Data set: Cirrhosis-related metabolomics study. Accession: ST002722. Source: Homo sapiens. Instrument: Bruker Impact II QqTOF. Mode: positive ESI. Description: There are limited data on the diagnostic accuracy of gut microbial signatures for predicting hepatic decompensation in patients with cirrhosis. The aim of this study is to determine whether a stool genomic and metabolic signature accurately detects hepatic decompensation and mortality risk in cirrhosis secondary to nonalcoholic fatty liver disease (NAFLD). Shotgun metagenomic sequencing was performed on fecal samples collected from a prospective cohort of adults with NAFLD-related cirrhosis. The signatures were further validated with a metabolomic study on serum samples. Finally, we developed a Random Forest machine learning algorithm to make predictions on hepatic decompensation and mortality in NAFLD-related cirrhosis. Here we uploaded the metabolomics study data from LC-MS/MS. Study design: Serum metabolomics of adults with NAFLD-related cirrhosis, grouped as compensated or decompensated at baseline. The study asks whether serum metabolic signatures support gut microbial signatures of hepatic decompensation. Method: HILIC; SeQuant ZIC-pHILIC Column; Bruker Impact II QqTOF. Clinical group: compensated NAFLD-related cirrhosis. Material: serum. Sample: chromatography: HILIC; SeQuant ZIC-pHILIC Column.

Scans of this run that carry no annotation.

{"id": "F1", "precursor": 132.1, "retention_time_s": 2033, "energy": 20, "peakList": [[86.1, 999], [89.1, 195]]}

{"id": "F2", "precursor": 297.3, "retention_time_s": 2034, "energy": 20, "peakList": [[87.0, 999]]}

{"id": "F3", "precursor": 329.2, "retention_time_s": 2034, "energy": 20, "peakList": [[91.1, 999], [149.0, 385]]}

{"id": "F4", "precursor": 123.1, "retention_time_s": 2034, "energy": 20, "peakList": [[84.0, 999]]}

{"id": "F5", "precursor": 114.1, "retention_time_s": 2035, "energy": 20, "peakList": [[70.1, 999], [114.1, 768]]}

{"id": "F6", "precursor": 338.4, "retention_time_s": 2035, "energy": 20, "peakList": [[69.1, 417], [83.1, 447], [90.1, 999], [338.3, 557]]}

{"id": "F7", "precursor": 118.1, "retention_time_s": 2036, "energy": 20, "peakList": [[70.1, 143], [72.1, 999]]}

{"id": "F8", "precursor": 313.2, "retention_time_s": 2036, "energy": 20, "peakList": [[91.1, 999], [149.0, 357], [311.2, 311]]}

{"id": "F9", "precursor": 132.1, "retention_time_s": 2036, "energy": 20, "peakList": [[86.1, 999]]}

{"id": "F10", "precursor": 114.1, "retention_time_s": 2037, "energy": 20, "peakList": [[70.1, 985], [114.1, 999]]}

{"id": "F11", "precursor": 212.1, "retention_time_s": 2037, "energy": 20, "peakList": [[212.1, 999]]}

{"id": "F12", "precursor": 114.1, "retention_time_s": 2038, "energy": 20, "peakList": [[70.1, 846], [114.1, 999]]}

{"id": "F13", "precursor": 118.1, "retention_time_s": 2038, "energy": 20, "peakList": [[72.1, 999]]}

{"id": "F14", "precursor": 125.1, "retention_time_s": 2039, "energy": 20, "peakList": [[84.0, 678], [125.1, 999]]}

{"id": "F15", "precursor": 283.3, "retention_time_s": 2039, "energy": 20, "peakList": [[73.0, 999]]}

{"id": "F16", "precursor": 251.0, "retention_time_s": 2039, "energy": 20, "peakList": [[197.0, 615], [224.0, 999], [242.0, 869], [251.0, 713]]}

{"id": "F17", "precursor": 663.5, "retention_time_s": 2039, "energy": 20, "peakList": [[663.5, 999]]}

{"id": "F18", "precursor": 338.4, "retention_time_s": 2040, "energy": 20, "peakList": [[90.1, 637], [338.3, 999]]}

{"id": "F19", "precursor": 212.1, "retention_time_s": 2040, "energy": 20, "peakList": [[168.1, 855], [212.1, 999]]}

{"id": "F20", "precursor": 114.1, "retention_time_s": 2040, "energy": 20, "peakList": [[70.1, 951], [114.1, 999]]}

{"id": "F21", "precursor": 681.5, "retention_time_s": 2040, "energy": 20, "peakList": [[607.4, 217], [663.5, 999], [664.5, 541], [665.5, 132]]}

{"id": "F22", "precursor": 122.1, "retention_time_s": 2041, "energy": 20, "peakList": [[122.1, 999]]}

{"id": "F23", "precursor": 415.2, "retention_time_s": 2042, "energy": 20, "peakList": [[119.1, 999]]}

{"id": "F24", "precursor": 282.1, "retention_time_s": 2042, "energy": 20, "peakList": [[73.0, 819], [282.1, 999]]}

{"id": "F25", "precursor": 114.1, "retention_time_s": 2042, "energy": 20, "peakList": [[70.1, 999], [114.1, 916]]}

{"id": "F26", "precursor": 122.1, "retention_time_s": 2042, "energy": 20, "peakList": [[122.1, 999]]}

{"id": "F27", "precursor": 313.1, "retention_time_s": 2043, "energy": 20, "peakList": [[91.1, 999], [149.0, 273], [311.2, 361]]}

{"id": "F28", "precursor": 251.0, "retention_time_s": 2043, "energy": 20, "peakList": [[197.0, 640], [224.0, 865], [242.0, 999], [251.0, 452]]}

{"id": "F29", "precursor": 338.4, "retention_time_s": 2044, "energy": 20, "peakList": [[90.1, 806], [338.3, 999]]}

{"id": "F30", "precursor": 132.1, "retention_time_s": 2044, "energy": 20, "peakList": [[86.1, 999], [89.1, 173]]}

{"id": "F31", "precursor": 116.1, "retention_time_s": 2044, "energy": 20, "peakList": [[70.1, 345], [72.1, 999], [114.1, 140]]}

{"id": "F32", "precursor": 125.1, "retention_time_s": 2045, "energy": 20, "peakList": [[84.0, 705], [125.1, 999]]}

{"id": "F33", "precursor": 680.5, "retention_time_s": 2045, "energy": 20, "peakList": [[607.4, 268], [608.4, 93], [663.5, 999], [664.5, 566], [665.5, 122]]}

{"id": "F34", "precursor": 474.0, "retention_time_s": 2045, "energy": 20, "peakList": [[465.0, 764], [474.0, 999]]}

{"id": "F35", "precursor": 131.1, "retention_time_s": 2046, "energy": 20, "peakList": [[86.1, 999]]}

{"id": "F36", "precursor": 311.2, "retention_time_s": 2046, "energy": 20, "peakList": [[91.1, 999], [149.0, 360], [311.2, 664]]}

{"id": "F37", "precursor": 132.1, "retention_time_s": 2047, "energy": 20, "peakList": [[86.1, 999]]}

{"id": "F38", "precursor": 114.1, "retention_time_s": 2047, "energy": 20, "peakList": [[70.1, 970], [114.1, 999]]}

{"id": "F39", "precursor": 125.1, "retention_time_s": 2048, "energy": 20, "peakList": [[125.1, 999]]}

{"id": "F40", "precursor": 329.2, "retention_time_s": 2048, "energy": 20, "peakList": [[91.1, 999]]}
